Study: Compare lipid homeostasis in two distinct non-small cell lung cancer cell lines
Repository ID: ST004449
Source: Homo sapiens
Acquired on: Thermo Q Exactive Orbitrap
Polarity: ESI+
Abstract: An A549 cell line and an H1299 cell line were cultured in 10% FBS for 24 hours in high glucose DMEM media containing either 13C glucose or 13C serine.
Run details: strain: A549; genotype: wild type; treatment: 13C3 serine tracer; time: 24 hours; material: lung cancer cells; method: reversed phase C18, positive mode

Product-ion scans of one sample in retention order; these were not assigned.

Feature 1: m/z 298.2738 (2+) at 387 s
1) 300.062 = 999
2) 284.030 = 177
3) 282.052 = 87
4) 81.070 = 53
5) 95.085 = 52
6) 97.101 = 51
7) 83.085 = 48
8) 109.101 = 40
9) 69.070 = 40
10) 57.070 = 39
11) 263.237 = 35
12) 245.226 = 34
13) 71.085 = 30
14) 123.117 = 27
15) 226.043 = 26
16) 267.999 = 25
17) 133.101 = 25
18) 155.143 = 24
19) 147.116 = 22
20) 121.101 = 22
21) 73.047 = 21
22) 85.101 = 17
23) 55.054 = 17
24) 137.132 = 16
25) 91.057 = 15
26) 161.133 = 15
27) 67.054 = 15
28) 149.132 = 15
29) 280.264 = 15
30) 119.085 = 14
31) 93.070 = 13
32) 111.117 = 12
33) 135.117 = 11
34) 283.031 = 11
35) 151.112 = 11
36) 92.057 = 11

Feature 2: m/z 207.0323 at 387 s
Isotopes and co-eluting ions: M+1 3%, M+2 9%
1) 207.032 = 999
2) 60.056 = 838
3) 109.101 = 494
4) 87.111 = 361
5) 60.039 = 359

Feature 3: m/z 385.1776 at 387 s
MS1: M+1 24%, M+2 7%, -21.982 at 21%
1) 385.178 = 999
2) 68.186 = 53
3) 184.401 = 48
4) 91.552 = 47
5) 117.050 = 42
6) 60.232 = 40

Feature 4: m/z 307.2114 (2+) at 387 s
1) 164.920 = 999
2) 171.014 = 204
3) 239.112 = 143
4) 282.522 = 68
5) 91.992 = 65
6) 318.202 = 61
7) 191.176 = 59
8) 102.988 = 59
9) 71.936 = 59
10) 223.892 = 58
11) 105.437 = 57
12) 324.534 = 55
13) 78.510 = 54
14) 113.289 = 53
15) 67.590 = 52
16) 85.130 = 51
17) 66.826 = 48
18) 63.145 = 46
19) 63.744 = 44

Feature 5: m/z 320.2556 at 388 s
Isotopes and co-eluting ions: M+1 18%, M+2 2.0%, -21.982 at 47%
1) 320.255 = 999
2) 255.297 = 19
3) 73.994 = 18
4) 264.828 = 18
5) 214.753 = 18

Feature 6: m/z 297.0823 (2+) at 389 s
1) 299.061 = 999
2) 283.030 = 195
3) 281.050 = 112
4) 91.053 = 50
5) 266.998 = 34
6) 225.043 = 27
7) 73.047 = 25
8) 265.019 = 19
9) 205.101 = 18
10) 193.101 = 15
11) 219.117 = 11

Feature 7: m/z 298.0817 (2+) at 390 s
1) 300.062 = 999
2) 284.030 = 198
3) 282.051 = 98
4) 91.053 = 42
5) 267.998 = 35
6) 69.070 = 31
7) 97.101 = 31
8) 95.085 = 29
9) 81.070 = 25
10) 83.085 = 25
11) 92.057 = 22
12) 263.237 = 21
13) 73.047 = 20
14) 109.101 = 19
15) 283.031 = 19
16) 57.070 = 17
17) 245.226 = 15
18) 226.042 = 15
19) 71.085 = 15
20) 123.117 = 14
21) 155.143 = 14
22) 220.120 = 14
23) 266.021 = 13
24) 67.054 = 12
25) 194.104 = 12
26) 280.265 = 12
27) 55.054 = 12
28) 147.116 = 12
29) 225.042 = 11
30) 133.101 = 11
31) 111.117 = 10
32) 85.101 = 10

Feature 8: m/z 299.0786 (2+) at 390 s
1) 301.059 = 999
2) 285.027 = 209
3) 283.048 = 84
4) 268.996 = 33
5) 91.057 = 24
6) 109.101 = 19
7) 282.143 = 16
8) 95.085 = 15
9) 164.920 = 14
10) 73.047 = 14
11) 240.905 = 14
12) 227.040 = 12
13) 157.513 = 12
14) 97.101 = 11
15) 246.231 = 11
16) 105.395 = 10

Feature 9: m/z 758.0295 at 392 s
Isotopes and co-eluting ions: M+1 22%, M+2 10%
1) 386.147 = 999
2) 210.062 = 970
3) 222.927 = 964
4) 175.100 = 924
5) 63.914 = 759

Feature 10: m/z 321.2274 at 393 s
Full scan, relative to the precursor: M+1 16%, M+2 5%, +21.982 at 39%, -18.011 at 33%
1) 98.984 = 999
2) 103.261 = 505
3) 93.170 = 453
4) 169.106 = 439
5) 203.815 = 438
6) 134.659 = 426
7) 76.785 = 418
8) 138.746 = 409
9) 217.431 = 409
10) 101.542 = 402
11) 109.154 = 386
12) 59.265 = 378
13) 109.283 = 369
14) 51.475 = 311
15) 51.216 = 310

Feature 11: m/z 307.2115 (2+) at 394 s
1) 164.920 = 999
2) 171.014 = 232
3) 239.112 = 108
4) 188.366 = 62
5) 90.887 = 53
6) 87.163 = 52
7) 140.226 = 49
8) 58.970 = 47
9) 115.196 = 47
10) 60.185 = 47
11) 78.413 = 46
12) 101.230 = 46
13) 150.455 = 46
14) 66.285 = 45
15) 57.070 = 42
16) 67.271 = 40
17) 51.176 = 40
18) 63.681 = 40
19) 56.697 = 36

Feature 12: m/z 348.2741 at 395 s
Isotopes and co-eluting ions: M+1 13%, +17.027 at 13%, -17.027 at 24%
1) 79.054 = 999
2) 83.085 = 895
3) 84.032 = 870
4) 67.984 = 851
5) 111.061 = 772

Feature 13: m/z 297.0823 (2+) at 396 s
1) 299.061 = 999
2) 283.030 = 200
3) 281.050 = 103
4) 266.999 = 35
5) 225.042 = 26
6) 91.058 = 26
7) 73.047 = 23
8) 265.019 = 17

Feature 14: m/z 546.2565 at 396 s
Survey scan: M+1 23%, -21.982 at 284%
1) 546.256 = 999
2) 167.980 = 918
3) 485.201 = 484
4) 124.937 = 465
5) 185.990 = 315
6) 503.212 = 173
7) 184.072 = 71
8) 355.864 = 64
9) 232.287 = 60
10) 133.086 = 60
11) 338.119 = 56
12) 145.004 = 53
13) 174.104 = 52
14) 64.938 = 49

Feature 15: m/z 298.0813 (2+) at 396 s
1) 300.062 = 999
2) 284.031 = 179
3) 282.051 = 84
4) 267.999 = 39
5) 91.057 = 19
6) 283.029 = 17
7) 226.043 = 17
8) 73.047 = 12
9) 266.020 = 11

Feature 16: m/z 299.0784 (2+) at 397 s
1) 301.059 = 999
2) 285.027 = 195
3) 283.048 = 107
4) 268.996 = 36
5) 267.017 = 18
6) 73.047 = 17
7) 91.057 = 15
8) 91.992 = 14
9) 225.042 = 13
10) 253.193 = 12
11) 201.499 = 12
12) 159.116 = 11

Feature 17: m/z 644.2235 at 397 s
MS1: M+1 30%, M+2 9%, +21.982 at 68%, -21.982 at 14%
1) 546.254 = 999
2) 481.232 = 846
3) 164.008 = 829
4) 383.252 = 657
5) 120.966 = 643
6) 524.277 = 502
7) 589.957 = 258
8) 253.825 = 255
9) 205.116 = 243
10) 174.181 = 239
11) 74.017 = 238
12) 57.950 = 235
13) 144.138 = 234
14) 53.938 = 225
15) 117.937 = 222

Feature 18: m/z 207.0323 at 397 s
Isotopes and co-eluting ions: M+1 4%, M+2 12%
1) 207.032 = 999
2) 60.056 = 983
3) 158.004 = 513
4) 133.101 = 474
5) 87.884 = 335

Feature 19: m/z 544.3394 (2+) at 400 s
1) 184.073 = 999
2) 104.107 = 641
3) 86.096 = 144
4) 125.000 = 48
5) 60.081 = 46
6) 544.339 = 41
7) 526.327 = 39
8) 155.143 = 26
9) 315.906 = 26
10) 180.993 = 25
11) 275.448 = 25
12) 411.198 = 24
13) 53.808 = 23
14) 444.160 = 23
15) 425.673 = 22
16) 261.702 = 22
17) 80.337 = 22
18) 110.294 = 20
19) 70.253 = 19

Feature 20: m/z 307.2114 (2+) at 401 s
1) 164.920 = 999
2) 149.023 = 446
3) 171.014 = 249
4) 289.324 = 185
5) 57.070 = 126
6) 259.312 = 83
7) 239.114 = 78
8) 109.101 = 65
9) 144.230 = 56
10) 294.752 = 56
11) 244.416 = 55
12) 132.111 = 54
13) 53.767 = 54
14) 107.567 = 54
15) 60.225 = 54
16) 119.049 = 53
17) 194.154 = 52
18) 67.906 = 51
19) 60.143 = 51
20) 91.998 = 50
21) 120.923 = 49
22) 70.020 = 45
23) 57.374 = 45
24) 103.201 = 45
25) 65.609 = 44
26) 64.978 = 43

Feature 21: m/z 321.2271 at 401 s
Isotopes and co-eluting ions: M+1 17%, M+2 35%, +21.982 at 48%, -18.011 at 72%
1) 98.984 = 999
2) 215.013 = 515
3) 89.039 = 499
4) 62.981 = 479
5) 91.991 = 443
6) 96.081 = 428

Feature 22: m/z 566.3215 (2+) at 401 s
1) 104.107 = 999
2) 507.245 = 853
3) 146.981 = 366
4) 86.096 = 304
5) 117.826 = 110
6) 69.033 = 107
7) 102.901 = 107
8) 88.917 = 102
9) 144.415 = 101
10) 103.243 = 99
11) 268.912 = 97
12) 65.122 = 94
13) 67.054 = 93
14) 131.655 = 87
15) 254.934 = 85
16) 122.360 = 84
17) 127.399 = 82
18) 54.282 = 80
19) 103.934 = 74
20) 57.418 = 70
21) 60.203 = 70

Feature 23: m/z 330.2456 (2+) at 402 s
1) 330.245 = 999
2) 226.253 = 941
3) 284.240 = 476
4) 87.026 = 346
5) 69.070 = 286
6) 95.086 = 278
7) 83.085 = 273
8) 81.070 = 252
9) 109.101 = 230
10) 313.218 = 212
11) 101.042 = 198
12) 76.021 = 172
13) 97.101 = 130
14) 241.198 = 122
15) 67.054 = 114
16) 86.990 = 97
17) 57.070 = 88
18) 123.116 = 86
19) 98.984 = 82
20) 55.054 = 75
21) 116.053 = 71
22) 174.549 = 63
23) 267.215 = 60
24) 71.086 = 57
25) 58.995 = 55
26) 74.006 = 49
27) 105.000 = 49
28) 144.479 = 48
29) 152.745 = 47
30) 55.018 = 47
31) 90.037 = 47
32) 156.344 = 47
33) 111.117 = 45
34) 103.877 = 45
35) 121.196 = 45
36) 107.638 = 44

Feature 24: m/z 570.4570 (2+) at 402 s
1) 89.060 = 999
2) 133.085 = 393
3) 71.085 = 305
4) 57.070 = 210
5) 146.981 = 208
6) 85.101 = 160
7) 177.112 = 140
8) 356.498 = 136
9) 507.335 = 135
10) 187.122 = 135
11) 184.073 = 129
12) 118.577 = 119
13) 156.669 = 114
14) 141.540 = 113
15) 185.558 = 113
16) 95.511 = 112
17) 120.497 = 106
18) 77.820 = 102
19) 96.800 = 101
20) 97.474 = 100
21) 55.707 = 100
22) 71.200 = 93
23) 58.482 = 91
24) 82.116 = 89

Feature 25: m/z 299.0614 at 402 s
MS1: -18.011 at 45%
1) 285.027 = 999
2) 283.049 = 446
3) 299.060 = 300
4) 268.997 = 214
5) 73.047 = 105
6) 91.057 = 79
7) 272.813 = 67
8) 95.086 = 65
9) 128.953 = 63
10) 145.177 = 58
11) 227.039 = 53
12) 159.172 = 53
13) 267.017 = 52
14) 92.864 = 51

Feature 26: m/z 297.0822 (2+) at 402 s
1) 299.061 = 999
2) 283.030 = 197
3) 281.050 = 105
4) 266.998 = 35
5) 91.057 = 31
6) 225.043 = 27
7) 265.019 = 22
8) 73.047 = 22

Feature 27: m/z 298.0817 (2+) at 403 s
1) 300.061 = 999
2) 284.030 = 214
3) 282.050 = 109
4) 268.000 = 33
5) 73.047 = 20
6) 266.020 = 18
7) 91.057 = 17
8) 226.042 = 17
9) 283.031 = 15

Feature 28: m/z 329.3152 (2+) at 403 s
1) 329.315 = 999
2) 98.984 = 636
3) 129.018 = 61
4) 174.991 = 55
5) 164.920 = 55
6) 176.991 = 54
7) 123.041 = 50
8) 255.118 = 49
9) 247.411 = 47
10) 83.372 = 46
11) 121.062 = 43
12) 341.093 = 43
13) 341.044 = 40
14) 95.016 = 39
15) 315.564 = 38
16) 80.366 = 38
17) 89.105 = 35
18) 62.513 = 33

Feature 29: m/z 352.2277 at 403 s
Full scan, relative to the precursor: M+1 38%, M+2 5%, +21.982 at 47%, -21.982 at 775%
1) 352.226 = 999
2) 180.828 = 500
3) 236.745 = 403
4) 112.862 = 402
5) 299.797 = 394

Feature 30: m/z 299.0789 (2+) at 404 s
1) 301.059 = 999
2) 285.028 = 204
3) 283.049 = 76
4) 268.995 = 30
5) 227.039 = 26
6) 91.057 = 23
7) 73.047 = 16
8) 258.918 = 12
9) 307.652 = 11
10) 85.877 = 11
11) 106.436 = 10
